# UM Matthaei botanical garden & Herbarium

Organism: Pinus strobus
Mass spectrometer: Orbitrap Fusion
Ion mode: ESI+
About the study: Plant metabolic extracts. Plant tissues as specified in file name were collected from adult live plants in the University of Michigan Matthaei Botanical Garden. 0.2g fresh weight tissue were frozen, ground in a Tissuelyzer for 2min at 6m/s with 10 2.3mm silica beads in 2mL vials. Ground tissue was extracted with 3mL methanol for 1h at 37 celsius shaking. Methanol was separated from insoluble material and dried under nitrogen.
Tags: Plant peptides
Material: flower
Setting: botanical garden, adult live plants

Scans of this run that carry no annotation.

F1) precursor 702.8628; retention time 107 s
```text
(430.9135, 53)
(362.9259, 196)
(294.9385, 56)
(226.9512, 1000)
(158.9639, 140)
(90.9770, 84)
```

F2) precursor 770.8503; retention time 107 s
```text
(430.9134, 109)
(362.9260, 250)
(294.9386, 61)
(226.9512, 1000)
(158.9640, 150)
(90.9771, 98)
```

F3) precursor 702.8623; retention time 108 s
```text
(430.9131, 44)
(362.9260, 199)
(294.9388, 60)
(226.9513, 1000)
(158.9639, 120)
(90.9770, 81)
```

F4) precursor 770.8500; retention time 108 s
```text
(746.3503, 66)
(508.4692, 35)
(430.9120, 116)
(363.9693, 32)
(362.9257, 254)
(334.3818, 52)
(334.3486, 43)
(302.2160, 32)
(294.9387, 109)
(226.9513, 1000)
(158.9643, 116)
(90.9771, 54)
(64.8954, 28)
```

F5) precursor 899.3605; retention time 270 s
```text
(899.3571, 1000)
(806.5411, 64)
(746.3432, 85)
(550.0593, 65)
(422.1911, 111)
(391.7626, 59)
(334.2575, 220)
(334.2144, 110)
(271.1529, 61)
(158.9612, 52)
(105.0428, 47)
(103.9364, 53)
(82.9184, 71)
(82.9135, 45)
(65.9719, 42)
```

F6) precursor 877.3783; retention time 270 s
```text
(877.3754, 1000)
(859.3537, 60)
(849.3755, 58)
(746.2007, 72)
(746.0860, 73)
(662.8126, 52)
(611.2573, 87)
(593.2390, 428)
(575.2289, 117)
(565.2405, 59)
(422.2221, 97)
(416.1037, 53)
(343.1942, 51)
(334.2388, 186)
(271.1751, 90)
(267.1337, 138)
(239.1393, 96)
(177.8091, 52)
(112.0757, 107)
(83.9329, 51)
(82.9042, 52)
(70.0658, 85)
```

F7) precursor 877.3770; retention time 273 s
```text
(877.3757, 1000)
(849.3723, 67)
(746.2369, 84)
(611.2442, 97)
(593.2398, 422)
(575.2308, 105)
(565.2422, 56)
(560.7306, 45)
(552.2067, 59)
(547.2321, 58)
(422.1615, 62)
(422.1074, 74)
(334.2598, 66)
(334.2045, 99)
(334.1676, 89)
(334.1318, 42)
(285.1454, 56)
(267.1331, 208)
(239.1396, 50)
(112.0755, 63)
(88.9459, 43)
(70.0657, 54)
```

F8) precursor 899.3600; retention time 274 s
```text
(899.3601, 1000)
(747.4995, 109)
(178.0862, 58)
(170.1012, 52)
(158.1519, 48)
(147.1167, 51)
```

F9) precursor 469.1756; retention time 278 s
```text
(469.1734, 1000)
(451.1657, 67)
(441.1780, 188)
(423.1649, 123)
(422.2256, 67)
(405.1530, 61)
(357.3697, 60)
(334.3304, 57)
(334.2528, 129)
(334.2140, 111)
(320.8136, 63)
(320.6801, 56)
(279.8188, 50)
(271.1345, 72)
(82.9026, 58)
(55.0245, 43)
```

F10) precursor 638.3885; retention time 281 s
```text
(638.3858, 1000)
(620.3745, 142)
(422.2189, 96)
(334.3043, 101)
(334.2464, 237)
(334.2103, 99)
(324.1649, 115)
(302.1550, 59)
(237.1348, 102)
(225.0979, 157)
(178.0978, 50)
(110.0714, 230)
(101.0008, 53)
(70.8852, 49)
```

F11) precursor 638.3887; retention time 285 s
```text
(638.3882, 1000)
(620.3804, 158)
(550.1535, 62)
(539.3181, 97)
(334.2722, 99)
(334.2364, 126)
(324.1652, 155)
(237.1321, 84)
(225.0982, 137)
(197.1041, 52)
(110.0715, 198)
(62.9993, 52)
```

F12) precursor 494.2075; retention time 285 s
```text
(471.1905, 589)
(453.1794, 1000)
(435.1682, 288)
(432.9352, 34)
(422.1919, 46)
(407.1732, 43)
(395.1379, 337)
(377.1276, 540)
(359.1150, 64)
(349.1321, 202)
(334.3268, 41)
(334.2715, 70)
(334.2341, 78)
(333.1386, 52)
(331.1211, 287)
(313.1108, 57)
(271.1805, 49)
(96.0902, 38)
(82.9159, 48)
```

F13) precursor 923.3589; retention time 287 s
```text
(906.3273, 1000)
(888.3251, 80)
(878.3646, 86)
(749.2899, 71)
(746.2578, 108)
(734.2403, 64)
(622.1921, 98)
(474.2676, 65)
(334.2569, 196)
(334.2185, 111)
(327.8434, 60)
(295.0713, 81)
(271.1428, 65)
(184.0845, 55)
(165.8595, 55)
(151.0660, 54)
(126.9873, 51)
(74.0339, 44)
```

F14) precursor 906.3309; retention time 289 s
```text
(906.3287, 1000)
(888.3170, 151)
(747.5128, 107)
(747.3805, 94)
(734.2496, 160)
(640.2074, 69)
(622.1914, 190)
(604.1815, 83)
(398.3349, 66)
(323.0679, 172)
(311.0654, 121)
(297.0888, 68)
(295.0736, 157)
(279.0764, 61)
(277.0628, 118)
(267.1347, 137)
(223.1442, 82)
(221.1290, 59)
(180.1017, 64)
(164.1068, 111)
(112.0760, 115)
(70.0657, 65)
```

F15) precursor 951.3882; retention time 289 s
```text
(906.3276, 1000)
(888.3161, 113)
(747.4497, 96)
(734.2469, 74)
(640.2055, 47)
(622.1919, 120)
(594.9978, 50)
(393.7410, 48)
(314.7756, 54)
(267.1351, 68)
(229.7854, 37)
(164.1586, 41)
```

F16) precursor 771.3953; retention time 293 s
```text
(746.1771, 54)
(699.1333, 36)
(596.0886, 34)
(422.1857, 36)
(407.2046, 68)
(405.1877, 746)
(403.1712, 316)
(391.2077, 63)
(389.1930, 1000)
(387.1779, 83)
(334.2978, 44)
(334.2387, 87)
(300.9570, 34)
(109.0121, 29)
(82.9088, 42)
```

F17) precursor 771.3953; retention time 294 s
```text
(746.1733, 62)
(670.5349, 44)
(669.8481, 37)
(543.5320, 33)
(407.2039, 135)
(405.2414, 55)
(405.1880, 1000)
(403.1691, 167)
(391.2079, 42)
(389.1933, 957)
(387.1779, 119)
(371.1820, 61)
(337.7833, 33)
(334.2600, 72)
(334.2224, 57)
(329.8300, 36)
(318.3141, 33)
(271.1307, 37)
(261.9227, 33)
(177.9841, 38)
(109.9165, 32)
(82.9048, 35)
```

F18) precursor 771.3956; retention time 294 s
```text
(751.7209, 65)
(746.1488, 125)
(534.8360, 55)
(407.2034, 427)
(405.1872, 1000)
(403.1739, 223)
(389.1939, 694)
(387.1803, 169)
(334.2595, 127)
(334.2196, 140)
(271.1615, 54)
(168.0794, 58)
(136.9480, 52)
```

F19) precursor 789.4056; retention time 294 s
```text
(746.2170, 61)
(566.4348, 37)
(464.3939, 37)
(422.1853, 45)
(421.1808, 109)
(407.2591, 46)
(407.2039, 1000)
(405.1888, 476)
(389.1923, 90)
(334.2574, 89)
(334.2185, 74)
(315.7346, 35)
(268.9900, 30)
```

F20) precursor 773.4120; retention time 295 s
```text
(750.7234, 30)
(598.5128, 31)
(470.1463, 27)
(407.2041, 1000)
(406.1931, 34)
(405.1884, 886)
(393.1843, 31)
(391.2093, 255)
(389.1933, 289)
(387.1758, 38)
(287.9030, 26)
(205.7768, 28)
(160.1861, 25)
```

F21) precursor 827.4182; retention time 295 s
```text
(827.4180, 381)
(794.4336, 34)
(746.1478, 51)
(559.2735, 837)
(422.2760, 34)
(334.3022, 34)
(334.2771, 42)
(334.2391, 82)
(320.6717, 30)
(291.1314, 1000)
(271.1450, 30)
(269.1497, 54)
(86.0583, 21)
(82.9097, 36)
(79.0920, 24)
```

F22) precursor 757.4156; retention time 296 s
```text
(747.5062, 21)
(407.2026, 21)
(391.2080, 710)
(390.1964, 288)
(389.1930, 1000)
(373.1989, 27)
```

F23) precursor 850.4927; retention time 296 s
```text
(805.4327, 159)
(649.3383, 23)
(537.2917, 354)
(519.2806, 120)
(425.2379, 27)
(381.2013, 64)
(269.1493, 1000)
(251.1389, 553)
(223.1439, 56)
(164.1071, 30)
(157.0970, 113)
(139.0865, 30)
(115.0866, 29)
```

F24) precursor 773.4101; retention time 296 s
```text
(407.2045, 1000)
(406.1909, 74)
(405.1886, 144)
(391.2073, 65)
(390.1976, 33)
(389.1935, 377)
```

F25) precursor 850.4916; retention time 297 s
```text
(805.4348, 188)
(787.4216, 35)
(649.3477, 23)
(537.2918, 363)
(519.2810, 139)
(450.2592, 20)
(425.2383, 31)
(381.2016, 59)
(269.1493, 1000)
(251.1388, 500)
(223.1438, 41)
(182.1178, 27)
(164.1070, 27)
(157.0969, 116)
(139.0861, 22)
(115.0868, 34)
```

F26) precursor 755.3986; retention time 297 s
```text
(713.5842, 24)
(710.9838, 24)
(486.3392, 23)
(407.2040, 649)
(406.1931, 31)
(403.1707, 27)
(393.1828, 22)
(389.1930, 1000)
(387.1768, 45)
(385.1615, 63)
(371.1824, 375)
(353.1697, 40)
```

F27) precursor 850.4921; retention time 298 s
```text
(805.4330, 158)
(678.6884, 61)
(599.0854, 56)
(585.7972, 59)
(537.2909, 401)
(519.2820, 116)
(498.5799, 55)
(381.2002, 73)
(269.1497, 1000)
(251.1388, 409)
(157.0978, 87)
```

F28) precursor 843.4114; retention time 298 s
```text
(843.4100, 880)
(748.2028, 37)
(746.2551, 40)
(575.2682, 986)
(559.2734, 430)
(558.2668, 40)
(403.1819, 46)
(388.9943, 35)
(334.2505, 63)
(334.2093, 64)
(322.9716, 26)
(307.1265, 596)
(291.1312, 1000)
(277.9370, 28)
(273.1213, 26)
(269.1487, 75)
(225.1237, 43)
(219.1995, 27)
(180.0633, 42)
(136.0368, 33)
(126.8389, 26)
(82.9131, 39)
```

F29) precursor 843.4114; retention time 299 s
```text
(843.4099, 794)
(575.2682, 1000)
(559.2736, 403)
(463.2159, 24)
(448.2056, 24)
(403.1848, 47)
(307.1261, 598)
(291.1312, 997)
(290.1236, 25)
(269.1490, 76)
(203.1159, 37)
(180.0631, 38)
(136.0371, 25)
```

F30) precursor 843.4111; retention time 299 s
```text
(843.4095, 917)
(746.1766, 27)
(575.2684, 1000)
(559.2734, 383)
(558.2620, 22)
(420.1778, 23)
(403.1852, 41)
(334.2738, 20)
(334.2384, 36)
(334.2017, 28)
(307.1617, 23)
(307.1263, 542)
(291.1312, 986)
(269.1497, 80)
(225.1235, 22)
(203.1151, 25)
(197.1293, 23)
(180.0624, 30)
(136.0373, 40)
```

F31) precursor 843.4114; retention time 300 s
```text
(843.4095, 1000)
(746.2966, 44)
(575.2691, 970)
(559.2739, 436)
(558.2633, 40)
(448.2064, 34)
(403.1834, 56)
(334.2875, 27)
(334.2320, 87)
(334.1963, 37)
(307.1263, 537)
(291.1313, 985)
(271.1401, 48)
(269.1488, 32)
(247.8115, 31)
(203.1150, 46)
(199.0330, 32)
```

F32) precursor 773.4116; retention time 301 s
```text
(407.2047, 173)
(405.1875, 844)
(391.2596, 53)
(391.2087, 1000)
(389.1936, 75)
(166.1055, 24)
```

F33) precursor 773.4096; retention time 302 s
```text
(747.3117, 25)
(407.2054, 145)
(405.1882, 947)
(404.1721, 22)
(391.2087, 1000)
(389.1927, 56)
(387.1794, 27)
```

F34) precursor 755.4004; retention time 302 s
```text
(747.2764, 22)
(407.2035, 68)
(405.1880, 32)
(391.2087, 611)
(389.1932, 1000)
(387.1776, 220)
```

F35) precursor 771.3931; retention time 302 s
```text
(746.4234, 22)
(746.3036, 35)
(550.0586, 24)
(423.2035, 22)
(407.2031, 41)
(405.1878, 687)
(403.1716, 749)
(391.2083, 1000)
(390.1937, 22)
(389.1931, 281)
(387.1775, 41)
(373.1996, 32)
(359.1839, 20)
(334.2464, 39)
(334.2093, 39)
```

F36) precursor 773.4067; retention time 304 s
```text
(409.1806, 64)
(407.2057, 147)
(405.1875, 1000)
(404.1740, 22)
(391.2087, 715)
(389.1917, 55)
(387.1761, 82)
(334.2385, 25)
(334.2036, 29)
```

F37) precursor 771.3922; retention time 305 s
```text
(771.3880, 35)
(407.2031, 22)
(405.1881, 1000)
(403.1717, 326)
(391.2087, 251)
(389.1935, 231)
(387.1768, 82)
```

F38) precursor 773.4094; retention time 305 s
```text
(746.2794, 32)
(409.1837, 57)
(407.2063, 277)
(406.1915, 71)
(405.1883, 1000)
(391.2088, 705)
(389.1924, 72)
(387.1777, 79)
(373.1996, 23)
(334.2205, 37)
(334.1862, 28)
```

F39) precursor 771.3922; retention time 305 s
```text
(771.3878, 54)
(423.1983, 26)
(407.2043, 36)
(405.1882, 1000)
(403.2211, 21)
(403.1721, 325)
(391.2088, 252)
(389.1936, 353)
(387.1771, 78)
```

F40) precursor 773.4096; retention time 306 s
```text
(746.2224, 24)
(407.2057, 133)
(406.1907, 41)
(405.1885, 1000)
(391.2090, 461)
(391.1609, 27)
(389.1918, 117)
(387.1765, 83)
(373.1984, 84)
(341.1721, 82)
(334.2199, 31)
(334.1854, 31)
```

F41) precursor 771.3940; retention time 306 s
```text
(771.3851, 75)
(747.6075, 29)
(407.2021, 75)
(405.1881, 809)
(403.1722, 756)
(402.1598, 22)
(391.2087, 373)
(391.1614, 27)
(389.1929, 1000)
(388.1789, 22)
(387.1765, 121)
(385.1608, 26)
(373.1981, 115)
(341.1711, 69)
(292.0351, 20)
```

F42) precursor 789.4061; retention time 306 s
```text
(423.1999, 429)
(422.1775, 71)
(421.1814, 1000)
(407.2029, 233)
(405.1866, 264)
(391.2082, 362)
(389.1931, 204)
(387.1789, 68)
(373.1981, 154)
(334.2118, 128)
(334.1754, 108)
(190.7975, 55)
(82.9202, 66)
(82.9107, 72)
(68.9360, 47)
(58.9014, 40)
```

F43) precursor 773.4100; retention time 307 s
```text
(407.2025, 39)
(405.1882, 1000)
(391.2090, 492)
(389.1932, 82)
(387.1782, 78)
(373.1979, 231)
(359.1836, 25)
(341.1721, 301)
```

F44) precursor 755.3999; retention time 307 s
```text
(755.4012, 56)
(405.1880, 33)
(391.2085, 364)
(389.1933, 551)
(387.1775, 1000)
(373.1973, 154)
```

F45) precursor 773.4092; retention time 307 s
```text
(407.2060, 37)
(405.1882, 1000)
(404.1754, 26)
(391.2085, 348)
(389.1935, 58)
(387.1778, 44)
(373.1982, 139)
(341.1720, 139)
```

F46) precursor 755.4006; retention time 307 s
```text
(755.3920, 49)
(405.1876, 27)
(391.2086, 769)
(389.1930, 233)
(387.1775, 1000)
(373.1980, 191)
```

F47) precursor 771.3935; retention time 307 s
```text
(771.3907, 58)
(746.2503, 20)
(407.2034, 53)
(405.1884, 165)
(403.1723, 1000)
(391.2085, 810)
(389.1931, 115)
(387.1774, 28)
(373.1978, 132)
(334.2402, 21)
```

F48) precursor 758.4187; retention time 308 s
```text
(406.1931, 26)
(405.1872, 20)
(393.2182, 26)
(392.2121, 876)
(391.2086, 1000)
(390.1965, 511)
(390.1494, 34)
(389.1935, 457)
(374.1996, 29)
(373.2003, 21)
(372.1860, 78)
(371.1831, 64)
```

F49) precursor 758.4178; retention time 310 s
```text
(746.1459, 20)
(406.1920, 21)
(392.2122, 940)
(391.2087, 1000)
(390.1969, 333)
(389.1935, 299)
(373.1978, 23)
(372.1868, 45)
(371.1839, 27)
(334.2103, 22)
```

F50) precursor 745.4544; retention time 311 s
```text
(500.7066, 25)
(407.2009, 42)
(405.1859, 64)
(391.2089, 530)
(390.1932, 31)
(389.1886, 27)
(379.2385, 45)
(378.2336, 119)
(377.2300, 1000)
(334.2563, 27)
(334.2075, 54)
(334.1713, 52)
(187.0387, 22)
(166.0324, 21)
```

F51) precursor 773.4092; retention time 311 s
```text
(407.2028, 241)
(406.1921, 62)
(405.1880, 1000)
(391.2090, 129)
(389.1925, 60)
(377.2290, 21)
```

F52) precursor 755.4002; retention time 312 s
```text
(459.5139, 21)
(407.2050, 102)
(406.1911, 27)
(405.1883, 135)
(391.2082, 42)
(389.1932, 1000)
(387.1773, 54)
(371.1837, 149)
```

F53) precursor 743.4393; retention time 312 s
```text
(612.7354, 47)
(497.3167, 43)
(478.7499, 46)
(423.1977, 70)
(407.2025, 158)
(405.1885, 413)
(391.2091, 76)
(389.1942, 350)
(377.2302, 1000)
(377.1915, 82)
(361.1609, 55)
(342.7491, 39)
(240.8233, 36)
(164.8269, 36)
(150.8492, 34)
(138.1170, 36)
```

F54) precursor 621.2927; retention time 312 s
```text
(621.2903, 1000)
(591.2807, 525)
(482.1907, 84)
(452.1814, 241)
(406.1729, 44)
```

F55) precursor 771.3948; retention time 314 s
```text
(746.2271, 81)
(407.2038, 382)
(405.1878, 1000)
(403.1708, 120)
(391.2075, 72)
(389.1943, 420)
(387.1774, 399)
(334.2122, 91)
(334.1733, 89)
(134.0949, 36)
```

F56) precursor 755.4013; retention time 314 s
```text
(746.1213, 61)
(631.6533, 51)
(405.1890, 117)
(403.1684, 56)
(391.2096, 595)
(391.1685, 50)
(389.1933, 1000)
(388.1812, 53)
(387.1775, 680)
(371.1837, 94)
(334.1815, 122)
(159.9271, 42)
(123.8826, 34)
(90.0684, 40)
(82.9073, 40)
```

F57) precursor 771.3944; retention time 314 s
```text
(471.7186, 20)
(407.2037, 1000)
(406.1909, 35)
(405.1877, 302)
(403.1718, 55)
(391.2102, 28)
(389.1927, 153)
(387.1773, 669)
(387.1272, 32)
```

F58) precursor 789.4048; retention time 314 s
```text
(746.3210, 56)
(711.9948, 25)
(459.8760, 25)
(425.2104, 63)
(423.1978, 178)
(421.1793, 56)
(407.2048, 328)
(405.1885, 1000)
(387.1756, 56)
(334.1977, 57)
(334.1600, 52)
(94.0688, 26)
(82.9246, 26)
```

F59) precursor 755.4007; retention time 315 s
```text
(580.5487, 32)
(405.1894, 54)
(391.2099, 777)
(390.1941, 76)
(389.1936, 725)
(388.1806, 134)
(387.1775, 1000)
(373.1998, 94)
(371.1830, 63)
(259.7570, 29)
(104.8578, 27)
```

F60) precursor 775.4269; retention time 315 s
```text
(670.5030, 41)
(549.9987, 48)
(423.1984, 34)
(409.2121, 120)
(408.2071, 95)
(407.2040, 1000)
(391.2112, 450)
(390.1956, 73)
(389.1903, 41)
(373.1976, 41)
(334.2154, 51)
(334.1788, 90)
(294.7556, 32)
(257.9231, 32)
(119.8818, 33)
```

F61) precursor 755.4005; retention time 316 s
```text
(746.1691, 26)
(407.2033, 40)
(405.1882, 22)
(391.2101, 132)
(389.1936, 1000)
(388.1829, 34)
(387.1767, 153)
(373.1993, 22)
(371.1840, 56)
(334.1922, 53)
(334.1544, 26)
```

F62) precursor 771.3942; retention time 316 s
```text
(626.0672, 34)
(407.2041, 1000)
(405.2340, 58)
(405.1875, 674)
(403.1713, 87)
(391.2090, 75)
(389.1943, 226)
(387.1775, 591)
(373.1999, 40)
(329.1359, 29)
(209.8152, 32)
(125.1251, 26)
(94.0893, 26)
(84.8942, 27)
(67.0785, 25)
```

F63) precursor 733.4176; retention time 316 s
```text
(349.2002, 43)
(334.1934, 26)
(331.1903, 119)
(313.1794, 244)
(303.1948, 34)
(291.1587, 1000)
(289.1792, 198)
(285.1852, 41)
(267.1752, 37)
(245.1541, 20)
```
